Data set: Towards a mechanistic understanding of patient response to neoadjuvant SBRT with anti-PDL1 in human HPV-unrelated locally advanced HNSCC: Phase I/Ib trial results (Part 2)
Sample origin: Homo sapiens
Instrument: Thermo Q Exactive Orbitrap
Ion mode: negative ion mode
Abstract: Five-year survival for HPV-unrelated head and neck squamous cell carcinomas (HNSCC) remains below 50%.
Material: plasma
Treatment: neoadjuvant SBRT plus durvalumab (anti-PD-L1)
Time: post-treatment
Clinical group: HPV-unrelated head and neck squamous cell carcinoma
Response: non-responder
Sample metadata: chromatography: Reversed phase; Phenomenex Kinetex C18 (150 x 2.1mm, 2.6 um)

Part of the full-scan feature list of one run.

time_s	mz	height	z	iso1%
47	220.965	1.0e5	-	-
47	368.940	9.8e4	-	-
47	316.927	8.7e4	-	-
47	330.943	7.8e4	-	-
47	142.995	7.4e4	-	-
47	288.953	7.1e4	-	-
47	262.955	6.8e4	-	-
47	398.930	6.7e4	-	-
47	354.925	6.4e4	-	-
47	384.915	5.8e4	-	-
47	250.955	5.0e4	-	-
47	344.958	4.4e4	-	-
47	354.961	4.3e4	-	-
47	196.983	4.1e4	-	-
47	290.924	3.3e4	-	-
47	236.939	3.2e4	-	-
47	408.933	3.1e4	-	-
47	386.930	3.1e4	-	-
47	422.949	2.9e4	-	-
47	254.926	2.9e4	-	-
47	438.922	2.7e4	-	-
47	229.019	2.7e4	-	-
47	332.901	2.4e4	-	-
47	358.911	2.3e4	-	-
47	414.904	2.2e4	-	-
47	346.916	1.8e4	-	-
47	224.952	1.7e4	-	-
47	356.940	1.7e4	-	-
47	258.942	1.6e5	-	-
47	248.939	1.6e5	-	-
47	286.937	1.4e5	-	-
47	128.979	1.0e5	-	-
47	272.958	1.0e5	-	-
47	302.911	9.6e4	-	-
47	340.945	6.4e4	-	-
47	288.932	6.3e4	-	-
47	114.979	6.3e4	-	-
47	326.930	5.9e4	-	-
47	356.920	5.0e4	-	-
47	342.904	4.9e4	-	-
47	424.907	4.6e4	-	-
47	182.967	4.6e4	-	-
47	370.899	4.0e4	-	-
47	276.908	3.4e4	-	-
47	392.902	3.4e4	-	-
47	370.935	3.4e4	-	-
47	422.891	3.3e4	-	-
47	286.974	3.2e4	-	-
47	394.917	3.1e4	-	-
47	410.891	2.9e4	-	-
47	406.918	2.8e4	-	-
47	292.882	2.7e4	-	-
47	210.918	2.4e4	-	-
47	158.969	2.2e4	-	-
47	302.948	2.1e4	-	-
47	318.885	2.0e4	-	-
47	128.995	1.9e4	-	-
47	474.904	1.9e4	-	-
47	314.885	1.8e4	-	-
47	304.907	1.8e4	-	-
47	264.914	1.8e4	-	-
47	358.878	1.6e4	-	-
47	306.898	1.4e4	-	-
47	352.945	1.3e4	-	-
48	274.916	9.3e4	-	-
48	208.920	8.4e4	-	-
48	324.914	5.8e4	-	-
48	340.888	5.6e4	-	-
48	248.913	4.7e4	-	-
48	338.930	3.7e4	-	-
48	354.904	3.3e4	-	-
48	250.898	3.2e4	-	-
48	364.906	3.0e4	-	-
48	144.953	2.9e4	-	-
48	408.876	2.7e4	-	-
48	380.881	2.6e4	-	-
48	448.868	1.6e4	-	-
48	250.910	1.5e4	-	-
48	226.892	1.4e4	-	-
48	356.862	2.2e4	-	-
49	256.927	1.3e5	-	-
49	272.901	1.3e5	-	-
49	92.927	9.1e4	-	-
49	220.944	8.9e4	-	-
49	144.974	8.3e4	-	-
49	296.919	8.2e4	-	-
49	118.950	7.4e4	-	-
49	94.924	6.6e4	-	-
49	312.893	6.5e4	-	-
49	230.947	6.0e4	-	-
49	150.961	6.0e4	-	-
49	302.864	5.9e4	-	-
49	166.935	5.4e4	-	-
49	288.875	4.3e4	-	-
49	224.895	4.2e4	-	-
49	160.948	4.1e4	-	-
49	168.951	4.0e4	-	-
49	222.936	3.8e4	-	-
49	176.975	3.7e4	-	-
49	310.935	3.6e4	-	-
49	378.865	3.1e4	-	-
49	244.963	3.1e4	-	-
49	186.938	3.0e4	-	-
49	262.929	3.0e4	-	-
49	222.902	2.8e4	-	-
49	362.891	2.7e4	-	-
49	290.890	2.7e4	-	-
49	142.948	2.6e4	-	-
49	264.888	2.5e4	-	-
49	176.983	2.4e4	-	-
49	134.924	2.3e4	-	-
49	328.867	2.0e4	-	-
49	222.915	1.9e4	-	-
49	278.904	1.9e4	-	-
49	522.805	1.8e4	-	-
49	120.947	1.7e4	-	-
49	402.883	1.7e4	-	-
49	418.857	1.6e4	-	-
49	226.931	1.6e4	-	-
49	288.887	1.6e4	-	-
49	88.976	1.6e4	-	-
49	446.852	1.6e4	-	-
49	212.873	1.5e4	-	-
49	440.860	1.4e4	-	-
49	378.922	1.4e4	-	-
49	130.974	1.4e4	-	-
49	124.982	1.4e4	-	-
49	396.855	1.4e4	-	-
49	246.921	1.4e4	-	-
49	328.900	1.3e4	-	-
49	368.920	1.1e4	-	-
49	160.060	9.3e3	-	-
49	240.908	8.4e3	-	-
49	196.054	8.0e3	-	-
49	180.925	1.6e5	-	-
49	310.878	1.1e5	-	-
49	294.904	7.1e4	-	-
49	350.870	7.0e4	-	-
49	268.924	6.7e4	-	-
49	246.898	6.7e4	-	-
49	286.916	6.4e4	-	-
49	262.872	6.3e4	-	-
49	334.896	6.2e4	-	-
49	270.942	6.0e4	-	-
49	260.880	5.9e4	-	-
49	220.918	5.7e4	-	-
49	286.890	5.2e4	-	-
49	182.922	5.1e4	-	-
49	416.842	4.6e4	-	-
49	326.851	4.5e4	-	-
49	400.868	3.7e4	-	-
49	326.909	3.6e4	-	-
49	366.844	3.0e4	-	-
49	200.954	2.9e4	-	-
49	368.836	2.9e4	-	-
49	198.892	2.8e4	-	-
49	432.816	2.8e4	-	-
49	192.949	2.6e4	-	-
49	264.869	2.5e4	-	-
49	278.846	2.4e4	-	-
49	284.898	2.3e4	-	-
49	352.862	2.3e4	-	-
49	392.881	2.2e4	-	-
49	238.910	2.2e4	-	-
49	376.907	2.2e4	-	-
49	318.838	2.0e4	-	-
49	202.952	2.0e4	-	-
49	236.892	1.8e4	-	-
49	302.890	1.8e4	-	-
49	248.895	1.8e4	-	-
49	288.896	1.7e4	-	-
49	200.889	1.7e4	-	-
49	384.810	1.6e4	-	-
49	456.834	1.5e4	-	-
49	167.042	1.5e4	-	-
49	344.874	1.4e4	-	-
49	408.829	1.4e4	-	-
49	194.905	1.4e4	-	-
49	474.800	1.4e4	-	-
49	392.855	1.4e4	-	-
49	254.859	1.3e4	-	-
49	224.934	1.3e4	-	-
49	408.855	1.3e4	-	-
49	214.866	1.2e4	-	-
49	342.883	1.2e4	-	-
49	185.090	1.1e4	-	-
49	280.843	1.0e4	-	-
50	168.972	3.0e4	-	-
50	161.099	1.2e4	-	-
50	304.862	1.2e4	-	-
50	204.913	1.6e5	-	-
50	182.988	4.1e4	-	-
50	115.000	2.5e4	-	-
50	224.915	2.3e4	-	-
50	156.964	2.1e4	-	-
50	138.998	2.1e4	-	-
50	140.977	1.4e4	-	-
50	264.907	9.3e3	-	-
51	122.966	1.2e5	-	-
51	116.958	8.8e4	-	-
